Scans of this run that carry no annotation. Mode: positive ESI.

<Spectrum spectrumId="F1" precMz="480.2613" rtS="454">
<x>133.0828 139.1370 140.1434 164.0244 261.1158 265.9126 331.1680 334.1026 433.0045 433.2074 477.2742 478.2312 478.2728 478.3269</x>
<rel>8 7 7 7 7 6 7 7 7 7 24 100 20 7</rel>
</Spectrum>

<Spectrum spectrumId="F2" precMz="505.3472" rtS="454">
<x>146.0561 183.1021 209.1177 232.1256 270.2491 285.1298 317.9086 330.7951 374.3138 380.1792 437.2383 445.2890 472.2872 483.1165</x>
<rel>94 96 83 88 92 88 81 79 100 86 83 94 86 100</rel>
</Spectrum>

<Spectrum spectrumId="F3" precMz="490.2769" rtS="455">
<x>90.9771 113.0615 135.0505 144.1027 174.0091 194.9385 198.0570 237.1399 273.1815 279.1902 288.9167 371.1633 419.1872 455.0459</x>
<rel>55 75 74 100 74 71 62 71 72 68 62 66 60 69</rel>
</Spectrum>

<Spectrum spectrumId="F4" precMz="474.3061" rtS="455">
<x>474.2761</x>
<rel>100</rel>
</Spectrum>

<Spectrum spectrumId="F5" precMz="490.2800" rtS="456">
<x>107.9658 109.1040 115.9980 155.0349 220.9365 229.9054 262.1809 288.9152 356.9157 366.8359 395.1973 407.2502 471.3445 488.3571</x>
<rel>38 46 45 51 46 40 54 44 42 39 41 41 42 100</rel>
</Spectrum>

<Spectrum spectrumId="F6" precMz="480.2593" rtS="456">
<x>145.0692 232.1344 256.1044 282.9095 283.3213 477.2739 477.8600 478.2316 478.2747</x>
<rel>4 4 5 4 4 100 4 14 37</rel>
</Spectrum>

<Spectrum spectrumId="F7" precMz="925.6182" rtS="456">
<x>474.2742 475.2775 476.2727 477.2764 922.0099</x>
<rel>100 30 35 14 6</rel>
</Spectrum>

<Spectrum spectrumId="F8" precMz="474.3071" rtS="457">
<x>474.2757</x>
<rel>100</rel>
</Spectrum>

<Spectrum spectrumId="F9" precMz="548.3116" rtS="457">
<x>206.0522 220.9335 235.0932 293.2081 380.1869 414.3961 438.2735 469.2030 470.3114 488.2149 489.1959 512.2236 545.3687 546.3764</x>
<rel>60 52 46 48 53 49 46 47 47 44 45 49 100 79</rel>
</Spectrum>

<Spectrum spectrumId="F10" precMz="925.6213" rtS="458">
<x>158.9689 297.7138 333.2741 417.7773 474.2737 475.2737 476.2742 477.2748 480.2848 505.2355 672.1329 905.8912 922.0030 923.0242</x>
<rel>5 6 5 5 100 15 37 17 7 5 5 5 11 11</rel>
</Spectrum>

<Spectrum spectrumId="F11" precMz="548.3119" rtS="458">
<x>460.2623 545.3636 546.3715</x>
<rel>51 100 51</rel>
</Spectrum>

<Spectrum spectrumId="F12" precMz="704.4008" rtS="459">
<x>130.0629 164.0726 191.1037 205.0484 441.8852 482.1846 493.2322 635.3778 641.0267 650.6972 660.3466 672.3412 675.3330 701.4083</x>
<rel>55 45 48 48 45 55 48 73 45 53 48 100 48 46</rel>
</Spectrum>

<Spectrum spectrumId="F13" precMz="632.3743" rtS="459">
<x>137.1092 158.9641 315.2068 356.9070 378.1263 430.9153 432.2266 432.6644 433.1985 490.2845 548.2695 556.3151 587.1972 598.3790</x>
<rel>58 52 58 59 52 54 63 74 51 52 72 58 52 100</rel>
</Spectrum>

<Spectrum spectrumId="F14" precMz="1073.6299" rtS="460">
<x>148.0031 226.9460 264.9236 380.1995 396.3612 548.2746 549.2136 549.2767 550.2748 551.2774 552.2760 553.1566 838.3672 1044.5682</x>
<rel>5 4 4 4 4 100 4 35 54 17 10 5 4 5</rel>
</Spectrum>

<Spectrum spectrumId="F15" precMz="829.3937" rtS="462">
<x>298.0511 334.8461 365.2027 397.2292 424.8976 474.2757 475.2760 476.2728 477.2885 481.8048 487.1131 548.2882 560.8759 758.2574</x>
<rel>52 60 58 46 62 89 47 81 55 61 48 47 100 54</rel>
</Spectrum>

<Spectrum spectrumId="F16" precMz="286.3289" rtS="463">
<x>65.9374 156.1098 168.9489 171.1181 174.8633 207.1732 220.9402 256.1047 268.3011 269.2949 284.2924 284.3238</x>
<rel>42 40 37 35 35 52 40 49 66 35 100 31</rel>
</Spectrum>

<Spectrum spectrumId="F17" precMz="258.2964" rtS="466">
<x>74.8737 82.9548 126.0924 140.9189 157.8593 165.1622 180.9830 189.1655 203.0694 207.1725 214.1450 220.1088 232.9245 256.2623</x>
<rel>8 7 9 7 7 7 7 8 7 7 7 7 8 100</rel>
</Spectrum>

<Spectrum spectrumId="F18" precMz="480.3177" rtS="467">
<x>121.0643 420.2266 421.2289 422.2234 439.2324 445.7773 448.2562 449.2598 450.2537 451.2606 458.4874 477.2772 478.1226 478.2321</x>
<rel>6 34 8 13 7 7 100 39 27 9 6 19 7 70</rel>
</Spectrum>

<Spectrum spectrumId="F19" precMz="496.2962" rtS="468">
<x>201.0323 209.1853 226.9488 237.1287 242.2117 285.1379 288.1734 334.3091 356.1311 359.2170 378.1552 437.2311 461.3124 494.5639</x>
<rel>28 22 43 23 24 23 22 24 23 22 24 29 24 100</rel>
</Spectrum>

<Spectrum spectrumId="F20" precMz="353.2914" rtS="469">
<x>95.0846 105.0715 120.0875 125.8352 135.0818 136.9710 143.1643 210.1793 211.0803 252.0586 286.1803 289.1300 335.2914 336.2980</x>
<rel>15 13 13 13 11 15 12 12 15 12 21 12 100 26</rel>
</Spectrum>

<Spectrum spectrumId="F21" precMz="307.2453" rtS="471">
<x>95.0951 149.1329 175.1436 203.1785 242.1279 242.1619 256.0326 259.2411 260.2413 269.2307 270.8460 287.2350 305.1600 305.2455</x>
<rel>13 12 13 22 14 14 12 54 32 20 16 18 45 100</rel>
</Spectrum>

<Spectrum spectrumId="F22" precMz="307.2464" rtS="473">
<x>132.9829 135.1140 163.1474 191.1710 195.1340 224.8357 259.2410 260.2427 269.2237 281.8639 285.9039 291.9685 305.1574 305.2501</x>
<rel>21 23 32 24 24 37 100 24 23 20 32 27 25 60</rel>
</Spectrum>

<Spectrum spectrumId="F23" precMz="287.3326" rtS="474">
<x>107.0901 131.0008 157.0994 189.1624 204.8844 204.9642 207.1684 220.1668 240.1776 255.1002 268.1343 268.2972 271.1928 274.1698</x>
<rel>45 39 45 100 47 63 36 58 51 43 62 44 53 56</rel>
</Spectrum>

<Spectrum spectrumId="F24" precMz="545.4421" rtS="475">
<x>146.0596 262.1854 263.1230 265.1710 315.1904 410.9010 429.2368 449.3000 475.2717 480.2953 503.1909 503.2712 526.9758 542.6306</x>
<rel>34 38 100 37 35 35 40 41 37 44 45 39 39 39</rel>
</Spectrum>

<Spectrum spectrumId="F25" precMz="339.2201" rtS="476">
<x>165.0546 183.9474 189.1657 237.0922 242.9185 263.1310 273.1785 279.1929 280.1898 284.1008 287.6841 302.0721 310.9100 316.6731</x>
<rel>26 25 24 26 25 25 43 100 26 30 30 24 26 28</rel>
</Spectrum>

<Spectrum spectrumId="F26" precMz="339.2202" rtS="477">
<x>161.1691 162.9727 204.9650 221.1195 255.1998 279.0425 279.1949 295.9101 296.1600 306.1220 319.1393 326.2167 335.1616 337.1036</x>
<rel>23 25 22 40 29 20 100 21 20 27 22 21 21 22</rel>
</Spectrum>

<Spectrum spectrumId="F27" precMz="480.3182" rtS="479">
<x>196.1394 226.9479 330.1348 339.1329 354.2750 420.2232 421.2242 448.2518 449.2646 450.2502 477.1663 477.2683 478.2316 478.4094</x>
<rel>9 7 7 8 7 19 8 16 13 21 7 10 100 8</rel>
</Spectrum>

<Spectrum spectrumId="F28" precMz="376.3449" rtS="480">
<x>117.0543 185.2020 278.2386 335.8431 339.8811 352.9506 354.9460 374.3045</x>
<rel>28 34 23 30 27 24 24 100</rel>
</Spectrum>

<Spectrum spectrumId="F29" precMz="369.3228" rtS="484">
<x>109.1014 192.0587 193.0666 193.1468 303.8978 327.2284 328.2323 329.2310 330.0447 330.4099 345.2393 346.2462 367.1279 367.2649</x>
<rel>9 7 9 8 8 100 40 7 8 7 20 12 7 21</rel>
</Spectrum>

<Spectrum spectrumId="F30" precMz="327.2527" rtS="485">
<x>139.0517 153.0460 156.1362 195.1096 217.0958 218.9469 248.1286 262.0347 273.0319 274.8103 285.0710 287.3152 325.2216 325.2689</x>
<rel>48 46 50 45 38 48 53 38 50 45 44 38 45 100</rel>
</Spectrum>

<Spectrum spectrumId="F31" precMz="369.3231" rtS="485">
<x>226.1782 259.7399 300.9009 311.3242 327.2293 328.2321 329.2292 345.2384 345.2802 346.2420</x>
<rel>5 5 5 5 100 24 7 27 4 5</rel>
</Spectrum>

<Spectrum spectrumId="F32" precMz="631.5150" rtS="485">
<x>92.0559 277.1442 279.2185 290.9333 324.1495 327.2289 328.2310 345.2357 362.9174 413.0150 430.9233 592.9565 628.3480 629.3559</x>
<rel>8 7 8 8 9 100 24 41 9 8 9 8 8 10</rel>
</Spectrum>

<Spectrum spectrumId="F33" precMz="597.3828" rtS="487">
<x>122.1396 171.0470 202.0665 226.9539 278.0792 293.2103 303.1349 320.1138 393.8832 475.3008 551.2648 594.3908 595.2955 595.4041</x>
<rel>59 62 57 70 59 100 64 69 57 60 58 95 78 73</rel>
</Spectrum>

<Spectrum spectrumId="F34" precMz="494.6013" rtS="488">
<x>175.0728 187.0860 211.1212 226.9522 249.0981 254.1263 288.9241 295.0410 312.8288 331.2059 350.9048 384.8406 433.3416 491.2699</x>
<rel>100 77 79 81 85 81 77 94 79 79 79 83 81 77</rel>
</Spectrum>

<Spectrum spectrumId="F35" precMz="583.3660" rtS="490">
<x>144.8356 185.1336 301.1591 328.2059 374.3064 379.9104 393.1438 438.1836 463.1897 523.6099 550.7259 580.3914 581.3189 581.3565</x>
<rel>71 61 69 62 61 60 58 58 60 67 74 60 71 100</rel>
</Spectrum>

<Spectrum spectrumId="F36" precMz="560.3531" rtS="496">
<x>119.0888 137.0993 226.9508 288.9246 299.9178 335.0811 356.9117 402.8907 442.2539 445.1266 458.0277 478.2329 488.8864 557.7214</x>
<rel>40 40 56 100 41 44 72 41 42 41 43 67 41 46</rel>
</Spectrum>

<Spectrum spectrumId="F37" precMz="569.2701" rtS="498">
<x>226.9517 258.2213 271.1504 336.8895 345.2387 348.8827 358.3044 362.9279 394.1942 395.3605 415.2086 430.9124 493.8167 528.9832</x>
<rel>100 35 30 30 32 36 46 64 31 32 31 32 30 34</rel>
</Spectrum>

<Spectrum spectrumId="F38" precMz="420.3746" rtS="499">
<x>122.0593 177.1240 181.1188 220.1691 248.2007 249.2071 250.2094 278.2086 290.2088 363.1988 378.6734 402.3336 403.3311 418.2146</x>
<rel>38 33 25 51 38 100 44 29 74 45 25 64 31 26</rel>
</Spectrum>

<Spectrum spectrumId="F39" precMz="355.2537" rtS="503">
<x>95.0887 141.8436 183.1465 265.2524 265.2783 281.2401 288.9239 292.1969 298.1660 309.1193 311.9315 320.3029 324.1813 335.1499</x>
<rel>61 47 50 85 49 58 100 47 55 54 54 62 51 50</rel>
</Spectrum>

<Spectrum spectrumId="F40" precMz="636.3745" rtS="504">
<x>355.2335 355.2603 362.9245 430.9087 478.2325 479.2355 480.2347 481.2357 502.2827 503.2753 506.2299 507.2238 540.3358 600.3557</x>
<rel>9 6 9 10 100 35 40 23 7 7 7 7 8 8</rel>
</Spectrum>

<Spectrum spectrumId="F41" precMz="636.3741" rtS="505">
<x>226.9519 362.9295 464.2206 478.2341 479.2373 480.2308 481.2382 502.2791 503.2816 506.2251 537.2403 538.2575 576.3062 600.3497</x>
<rel>6 8 7 100 43 39 9 20 11 8 8 10 8 24</rel>
</Spectrum>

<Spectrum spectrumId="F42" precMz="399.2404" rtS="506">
<x>121.0656 243.0749 261.1172 262.9293 268.1120 289.1301 306.8703 338.7222 344.0053 355.1741 359.1000 364.3564 373.8413 379.6736</x>
<rel>50 68 43 56 48 48 40 41 61 49 46 100 54 50</rel>
</Spectrum>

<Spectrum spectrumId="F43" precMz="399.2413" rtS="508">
<x>156.1396 243.0718 364.3604</x>
<rel>94 100 92</rel>
</Spectrum>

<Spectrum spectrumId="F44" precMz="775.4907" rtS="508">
<x>399.2117 400.2132 401.2071</x>
<rel>100 21 11</rel>
</Spectrum>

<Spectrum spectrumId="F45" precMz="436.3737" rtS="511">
<x>208.0511 214.1776 226.2172 237.0746 242.2111 254.9555 270.2420 271.2441 300.3149 322.9151 366.8915 371.1671 399.2135 409.0573</x>
<rel>7 7 9 7 55 7 100 24 7 8 7 9 7 8</rel>
</Spectrum>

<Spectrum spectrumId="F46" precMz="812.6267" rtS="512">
<x>169.0264 223.1189 226.9463 296.2288 343.0951 398.8948 399.2111 400.2113 401.2096 402.3305 403.3323 438.3431 495.5569 676.3460</x>
<rel>7 7 7 8 7 8 100 38 10 62 9 11 8 8</rel>
</Spectrum>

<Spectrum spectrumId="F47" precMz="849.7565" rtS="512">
<x>242.2099 270.2414 271.2466 436.3403 437.3425 438.3424</x>
<rel>7 35 5 100 32 7</rel>
</Spectrum>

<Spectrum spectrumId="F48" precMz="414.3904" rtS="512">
<x>171.1384 214.1802 215.1812 227.1986 242.2108 270.2419 271.2458 288.2541</x>
<rel>6 11 8 4 12 100 18 9</rel>
</Spectrum>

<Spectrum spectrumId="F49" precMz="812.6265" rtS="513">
<x>152.0714 156.1398 226.9549 270.2419 301.1813 399.2099 400.2115 400.2834 401.2096 402.3364 436.3392 441.8877 594.1631 605.9004</x>
<rel>5 5 9 6 9 100 32 5 20 16 16 5 7 5</rel>
</Spectrum>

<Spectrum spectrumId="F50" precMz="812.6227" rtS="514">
<x>198.1017 399.2078 400.2112 401.2079 402.2073 402.3394 426.8340 429.2012 436.3414 474.7830 566.9045 695.7504 792.3868 809.5234</x>
<rel>6 100 22 10 9 10 7 7 12 6 6 7 7 9</rel>
</Spectrum>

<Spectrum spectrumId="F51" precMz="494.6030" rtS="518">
<x>109.1028 144.0747 226.9518 247.0564 261.0871 288.9221 301.2307 319.3328 365.1457 410.1988 429.1408 453.3528 469.2983 487.7890</x>
<rel>62 44 47 45 53 100 44 52 52 41 54 39 51 44</rel>
</Spectrum>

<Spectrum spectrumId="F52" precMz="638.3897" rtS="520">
<x>135.0442 196.0155 301.2133 410.1983 478.2309 478.2939 479.2320 480.2277 481.2516 502.2767 503.2852 537.2426 551.4946 638.3941</x>
<rel>10 12 11 10 100 12 18 40 19 26 11 14 10 11</rel>
</Spectrum>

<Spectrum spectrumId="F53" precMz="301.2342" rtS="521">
<x>101.0612 117.1073 121.1030 141.9164 168.1485 170.1957 205.1630 233.0847 240.2427 257.2490 258.2499 259.2522 276.2577 299.2815</x>
<rel>13 17 14 12 14 14 23 13 52 34 100 13 20 15</rel>
</Spectrum>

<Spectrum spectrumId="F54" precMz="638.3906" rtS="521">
<x>151.0380 231.0961 328.2985 378.2228 383.1575 478.2341 479.2365 480.2364 502.2843 537.2458 553.6605 555.4412 565.3663 604.3747</x>
<rel>8 8 8 8 8 100 29 26 12 11 8 10 8 9</rel>
</Spectrum>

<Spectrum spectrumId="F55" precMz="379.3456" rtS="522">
<x>156.1391 157.1064 208.9281 295.1951 296.1996 301.2131 302.2142 302.8212 313.2060 314.2008 322.2121 331.2131 364.1004 376.3096</x>
<rel>22 18 21 46 36 49 18 23 100 20 21 96 21 24</rel>
</Spectrum>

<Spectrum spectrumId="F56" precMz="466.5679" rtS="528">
<x>98.9860 105.0675 150.9703 190.9898 198.1759 260.1951 336.2254 354.3719 400.1829 409.7089 436.3618 443.1702 463.7559 464.5361</x>
<rel>80 85 79 79 72 72 89 82 84 89 85 98 100 75</rel>
</Spectrum>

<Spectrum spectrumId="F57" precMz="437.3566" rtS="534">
<x>142.9788 158.9935 186.1480 235.1290 270.2460 298.2641 310.1734 314.6613 319.8252 332.2204 356.1594 415.2031 417.1701 419.2414</x>
<rel>48 48 79 50 45 50 55 50 51 49 49 100 48 55</rel>
</Spectrum>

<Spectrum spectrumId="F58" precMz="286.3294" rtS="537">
<x>220.9368 284.2948</x>
<rel>5 100</rel>
</Spectrum>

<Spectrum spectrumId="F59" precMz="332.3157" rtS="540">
<x>216.1119 225.0127 257.8641 291.1711 316.9213</x>
<rel>83 85 73 100 71</rel>
</Spectrum>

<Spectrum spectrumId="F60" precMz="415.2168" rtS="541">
<x>112.0855 116.0516 172.1158 174.1101 242.2091 255.1680 270.2491 309.2853 310.2756 323.6592 336.3257 383.6942 413.2095 413.2888</x>
<rel>29 66 100 25 26 27 28 28 26 28 28 27 41 36</rel>
</Spectrum>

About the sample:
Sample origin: Cyanobacteria
Instrument: maXis
Preparation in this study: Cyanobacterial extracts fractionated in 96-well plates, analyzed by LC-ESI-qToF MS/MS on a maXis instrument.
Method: LC-ESI-qToF MS/MS, maXis
Data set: Cyanobacteria
